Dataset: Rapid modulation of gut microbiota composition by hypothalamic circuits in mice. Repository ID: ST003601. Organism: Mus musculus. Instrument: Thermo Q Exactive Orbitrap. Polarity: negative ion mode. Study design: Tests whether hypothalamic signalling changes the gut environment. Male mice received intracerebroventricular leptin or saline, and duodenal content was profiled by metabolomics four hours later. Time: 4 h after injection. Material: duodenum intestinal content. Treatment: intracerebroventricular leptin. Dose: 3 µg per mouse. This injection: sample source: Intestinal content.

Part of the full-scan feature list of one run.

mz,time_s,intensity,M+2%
187.8728,1206,4.9e4,-
73.9708,1206,2.9e4,-
226.9094,1206,2.8e4,-
191.8560,1209,6.2e5,-
87.0094,1209,4.3e5,-
185.8665,1209,3.9e5,-
177.0413,1209,5.0e4,-
146.9245,1209,4.9e4,-
218.8767,1209,4.0e4,-
214.9540,1209,3.9e4,-
215.8808,1212,1.1e5,-
190.8594,1212,1.1e5,-
82.9466,1212,5.3e4,-
236.9538,1212,3.8e4,-
243.0096,1212,3.2e4,-
213.8838,1215,1.6e5,-
90.9951,1215,1.2e5,-
240.9024,1215,1.1e5,-
91.0273,1219,4.1e5,-
186.8649,1219,1.3e5,-
229.0062,1219,7.4e4,-
145.9429,1219,6.0e4,-
189.9324,1222,1.8e5,-
182.9975,1222,1.0e5,-
325.2390,1222,3.9e4,-
61.9899,1222,3.8e4,-
208.0548,1222,3.5e4,-
142.9973,1222,3.0e4,-
158.0469,1222,2.9e4,-
269.0879,1222,2.4e4,-
90.9970,1225,1.7e5,-
191.9471,1228,4.7e5,-
68.9958,1228,3.6e5,-
208.9366,1228,1.8e5,-
218.9828,1228,1.8e5,-
310.9311,1228,1.3e5,-
320.8865,1228,1.0e5,-
321.9042,1228,8.4e4,-
224.0417,1228,8.4e4,-
276.9238,1228,7.3e4,-
372.9017,1228,6.6e4,-
181.0727,1228,5.6e4,-
327.9211,1228,5.5e4,-
188.9726,1228,5.2e4,-
198.9083,1228,3.7e4,-
304.9140,1232,1.6e5,-
125.0257,1232,1.1e5,-
181.9184,1232,1.0e5,-
232.9150,1232,6.9e4,-
141.0318,1232,3.5e4,-
84.0097,1232,3.2e4,-
178.0519,1232,2.8e4,-
139.0526,1232,2.7e4,-
242.9436,1235,3.4e5,-
164.9283,1235,1.7e5,-
146.9624,1235,1.5e5,-
286.9696,1235,9.0e4,-
166.9253,1235,5.7e4,-
144.0466,1235,3.9e4,-
183.9153,1235,3.1e4,-
225.9270,1238,2.8e5,-
259.9335,1238,1.8e5,-
178.9499,1238,7.5e4,-
303.9596,1238,4.2e4,-
128.8793,1238,3.7e4,-
182.8976,1238,3.6e4,-
249.9048,1238,3.4e4,-
182.9978,1241,1.0e5,-
235.9726,1241,6.6e4,-
90.9847,1241,5.0e4,-
173.0829,1241,3.6e4,-
174.0418,1241,3.3e4,-
91.0278,1245,3.5e5,-
115.0413,1248,7.3e4,-
163.0412,1248,4.3e4,-
195.0518,1251,3.5e5,-
209.0673,1251,2.4e5,-
149.0473,1251,1.2e5,-
146.0294,1251,7.1e4,-
94.0121,1251,6.8e4,-
239.0778,1251,4.6e4,-
118.0240,1251,3.9e4,-
219.0150,1254,1.0e5,-
90.9857,1254,6.8e4,-
185.8461,1254,5.8e4,-
135.9723,1254,3.5e4,-
178.9214,1254,3.4e4,-
220.9626,1254,3.1e4,-
400.2789,1257,4.8e4,-
327.0945,1257,3.7e4,-
172.0989,1257,3.6e4,-
147.9712,1257,3.5e4,-
134.0009,1257,3.4e4,-
91.0273,1261,4.1e5,-
139.0050,1261,4.1e4,-
127.0526,1261,4.1e4,-
130.9935,1261,3.5e4,-
201.1251,1267,5.6e4,-
128.0391,1267,4.5e4,-
265.8769,1267,2.7e4,-
158.8477,1270,2.7e5,-
183.8492,1270,7.7e4,-
197.8087,1270,6.7e4,-
88.0045,1270,4.9e4,-
195.8116,1270,4.2e4,-
114.0208,1270,4.2e4,-
210.9322,1273,5.9e4,-
143.0362,1273,4.5e4,-
451.2702,1273,4.2e4,-
209.9195,1273,4.2e4,-
243.0097,1273,3.6e4,-
137.0256,1277,7.3e4,-
295.2278,1277,5.0e4,-
155.8754,1277,4.3e4,-
304.2362,1277,3.7e4,-
227.0777,1277,3.5e4,-
151.0623,1277,3.5e4,-
264.9344,1277,3.1e4,-
237.9504,1277,2.8e4,-
132.9930,1280,2.3e5,-
423.2749,1280,6.9e4,-
126.9063,1280,4.2e4,-
175.0258,1280,4.2e4,-
236.9538,1280,2.8e4,-
228.0646,1283,5.4e4,-
187.8531,1283,5.2e4,-
158.0470,1283,3.4e4,-
139.0524,1283,3.3e4,-
243.0624,1283,3.2e4,-
91.0221,1286,7.8e4,-
82.9466,1286,6.1e4,-
146.0293,1286,5.0e4,-
401.2912,1286,4.3e4,-
155.0472,1286,4.1e4,-
185.0575,1286,3.7e4,-
157.0377,1286,2.8e4,-
316.9483,1286,2.6e4,-
68.9958,1289,3.3e5,-
214.8919,1289,3.6e4,-
238.9321,1289,3.1e4,-
173.0577,1289,3.1e4,-
144.0466,1289,2.9e4,-
91.0275,1293,4.3e5,-
142.9975,1293,3.1e4,-
228.9992,1299,1.6e5,-
90.9854,1299,7.3e4,-
151.0413,1299,2.3e4,-
84.9912,1302,6.8e4,-
453.3047,1302,6.5e4,-
139.0049,1302,4.3e4,-
265.8769,1302,4.3e4,-
451.2706,1302,2.6e4,-
189.8659,1305,7.4e4,-
96.0100,1305,5.6e4,-
116.9085,1305,4.4e4,-
216.8847,1305,3.6e4,-
68.9953,1312,3.1e5,-
83.0256,1312,1.7e5,-
118.9053,1312,6.5e4,-
236.9537,1312,4.2e4,-
73.9707,1312,3.7e4,-
172.9422,1312,3.5e4,-
269.0876,1312,2.2e4,-
142.9829,1315,6.1e4,-
114.9911,1315,4.3e4,-
343.8939,1315,4.2e4,-
210.9323,1315,3.7e4,-
195.9066,1315,3.2e4,-
103.0410,1318,1.5e5,-
88.9886,1318,5.5e4,-
159.9663,1318,3.9e4,-
315.8337,1318,3.1e4,-
174.0418,1318,3.0e4,-
216.8847,1322,3.2e4,-
82.9466,1325,6.3e4,-
206.9223,1328,4.2e4,-
255.9222,1328,2.9e4,-
91.0271,1331,4.8e5,-
91.0179,1331,9.9e4,-
182.9979,1331,8.8e4,-
145.9509,1331,5.8e4,-
170.9453,1331,5.4e4,-
289.9021,1331,4.8e4,-
159.9874,1331,4.0e4,-
260.9160,1331,3.7e4,-
143.0724,1331,3.4e4,-
168.8373,1334,1.2e5,-
239.9040,1334,7.0e4,-
173.0941,1334,4.5e4,-
175.0258,1334,4.3e4,-
235.9264,1334,4.1e4,-
197.8085,1338,1.6e5,-
192.0673,1338,5.5e4,-
131.0475,1338,3.9e4,-
214.8917,1338,3.7e4,-
141.0206,1338,3.7e4,-
174.8295,1338,3.2e4,-
144.0677,1341,7.5e4,-
153.0317,1341,5.9e4,-
259.8159,1341,5.5e4,-
135.0519,1341,2.5e4,-
170.8343,1344,2.2e5,-
197.8528,1344,8.8e4,-
195.8559,1344,7.1e4,-
171.0786,1344,5.5e4,-
190.9293,1347,7.3e5,-
172.8310,1347,9.4e4,-
125.0368,1347,6.6e4,-
84.9437,1347,5.5e4,-
74.0249,1347,5.1e4,-
182.8976,1347,4.2e4,-
126.9063,1347,3.7e4,-
182.9977,1350,8.9e4,-
188.9500,1350,7.2e4,-
96.0100,1350,4.3e4,-
91.0973,1350,4.0e4,-
172.9421,1350,3.7e4,-
199.8876,1354,7.6e4,-
162.9835,1354,6.1e4,-
199.8506,1354,5.5e4,-
147.0312,1354,5.3e4,-
248.0778,1354,3.5e4,-
156.0675,1354,3.4e4,-
177.9066,1354,2.7e4,-
132.8691,1357,5.9e5,-
90.9813,1357,3.9e5,-
146.9398,1357,2.5e5,-
207.9191,1357,2.0e5,-
122.0260,1357,1.3e5,-
326.9037,1357,7.1e4,-
187.8532,1357,6.7e4,-
69.0095,1357,4.5e4,-
68.9943,1357,4.2e4,-
137.0367,1357,3.6e4,-
228.9991,1360,1.8e5,-
187.8731,1360,6.5e4,-
214.9540,1360,4.0e4,-
113.0564,1363,4.8e4,-
210.9321,1363,3.8e4,-
127.9405,1363,2.9e4,-
258.9156,1366,1.3e5,-
163.9298,1366,5.6e4,-
61.9864,1366,5.5e4,-
467.3016,1366,4.4e4,-
327.0947,1366,4.0e4,-
82.9466,1366,4.0e4,-
128.8793,1366,3.9e4,-
135.9722,1366,3.3e4,-
214.8977,1366,3.1e4,-
126.8822,1370,8.8e4,-
136.9110,1370,5.2e4,-
88.9886,1370,4.8e4,-
197.8904,1373,2.2e5,-
188.9339,1373,5.7e4,-
192.0674,1373,5.7e4,-
185.0577,1373,4.1e4,-
116.9085,1373,3.9e4,-
159.0675,1373,3.9e4,-
401.2911,1376,5.3e4,-
216.8848,1376,4.3e4,-
91.0275,1382,4.7e5,-
92.0351,1382,9.3e4,-
302.9421,1382,4.2e4,-
316.9482,1382,4.1e4,-
174.0029,1386,3.6e5,-
124.8923,1386,6.6e4,-
82.9465,1386,6.0e4,-
195.9066,1386,4.0e4,-
138.8615,1386,3.5e4,-
213.9171,1389,3.2e4,-
295.2278,1392,4.2e4,-
289.9020,1392,4.1e4,-
91.0974,1392,3.9e4,-
264.9344,1392,3.8e4,-
90.9811,1402,4.1e5,-
315.8335,1402,5.6e4,-
248.8872,1402,5.5e4,-
98.0256,1402,5.3e4,-
164.9283,1402,4.0e4,-
185.0131,1402,2.9e4,-
165.0416,1405,2.5e5,-
180.9739,1405,2.1e5,-
179.0571,1405,1.7e5,-
248.9219,1405,1.1e5,-
123.0627,1405,8.5e4,-
143.0362,1405,6.1e4,-
113.0563,1405,6.1e4,-
162.9835,1405,4.2e4,-
73.9707,1405,3.9e4,-
192.9596,1405,3.8e4,-
118.0241,1405,3.4e4,-
223.0462,1405,3.3e4,-
207.0516,1408,7.8e5,-
161.0466,1408,4.1e5,-
148.0450,1408,1.2e5,-
158.9797,1408,8.4e4,-
91.0209,1408,7.9e4,-
168.8371,1408,4.8e4,-
188.9339,1408,4.2e4,-
196.9476,1408,3.5e4,-
173.9664,1408,3.4e4,-
187.9352,1408,2.6e4,-
91.0277,1412,4.3e5,-
121.9453,1412,2.2e5,-
115.0050,1412,6.2e4,-
151.0623,1412,5.9e4,-
213.9114,1412,5.9e4,-
219.0148,1412,5.7e4,-
116.9085,1412,5.0e4,-
159.9875,1412,5.0e4,-
129.0322,1412,4.9e4,-
131.0475,1412,4.8e4,-
143.0724,1412,4.1e4,-
127.9404,1412,3.9e4,-
248.0779,1412,3.2e4,-
68.9958,1415,3.4e5,-
157.0129,1415,3.2e5,-
130.0885,1415,1.4e5,-
182.9977,1415,1.1e5,-
137.0467,1415,8.5e4,-
146.9732,1415,7.6e4,-
177.0413,1415,5.8e4,-
165.8376,1415,5.2e4,-
243.0623,1415,4.9e4,-
135.9221,1415,4.4e4,-
265.8770,1415,4.1e4,-
148.9812,1415,3.4e4,-
175.9698,1415,2.9e4,-
214.8916,1415,2.7e4,-
92.9754,1418,1.8e5,-
146.9609,1418,6.1e4,-
88.0045,1418,6.0e4,-
190.9503,1421,4.9e4,-
453.2858,1425,9.0e4,-
90.9115,1425,4.0e4,-
182.9786,1425,3.9e4,-
245.8948,1428,6.6e5,-
192.9295,1428,4.3e5,-
68.9958,1428,3.5e5,-
260.9158,1428,9.7e4,-
239.0776,1428,8.0e4,-
147.0310,1428,6.4e4,-
228.9048,1428,6.4e4,-
148.9198,1428,6.2e4,-
136.8958,1428,6.0e4,-
187.8530,1428,5.5e4,-
102.9346,1428,5.4e4,-
152.9970,1428,5.0e4,-
194.9249,1431,1.8e5,-
226.9096,1431,1.8e5,-
158.0582,1431,1.5e5,-
91.0145,1431,1.3e5,-
247.8922,1431,8.1e4,-
197.0674,1431,5.9e4,-
328.9040,1431,5.8e4,-
327.2332,1431,5.0e4,-
270.9351,1431,4.9e4,-
185.8460,1431,4.9e4,-
277.9062,1431,4.8e4,-
74.0249,1431,4.7e4,-
185.0938,1431,3.6e4,-
245.9023,1431,3.5e4,-
162.0782,1431,2.8e4,-
148.9400,1434,3.9e4,-
90.9938,1437,1.8e5,-
220.8735,1437,7.1e4,-
136.9110,1437,3.6e4,-
197.8085,1441,1.9e5,-
146.9245,1441,1.7e5,-
209.9196,1441,1.5e5,-
199.8056,1441,1.3e5,-
235.9264,1441,5.0e4,-
249.8920,1441,3.9e4,-
246.8950,1441,3.5e4,-
159.0786,1444,8.6e4,-
130.9934,1444,5.8e4,-
262.9113,1444,4.8e4,-
155.8753,1444,4.6e4,-
160.0626,1444,3.7e4,-
141.0205,1444,3.3e4,-
73.9708,1444,2.8e4,-
193.8548,1447,3.0e4,-
194.0829,1450,4.6e4,-
299.9187,1457,3.7e4,-
265.9505,1460,6.7e4,-
118.9053,1460,4.6e4,-
182.9010,1460,4.3e4,-
238.9320,1463,5.0e4,-
82.9466,1463,4.7e4,-
214.8919,1463,3.7e4,-
146.0293,1463,3.3e4,-
195.9064,1463,3.2e4,-
62.9853,1466,3.6e4,-
90.9813,1470,4.5e5,-
125.0369,1470,6.3e4,-
236.9545,1470,3.7e4,-
227.0776,1470,3.6e4,-
201.0388,1470,2.8e4,-
68.9954,1473,3.5e5,-
146.9728,1473,6.1e4,-
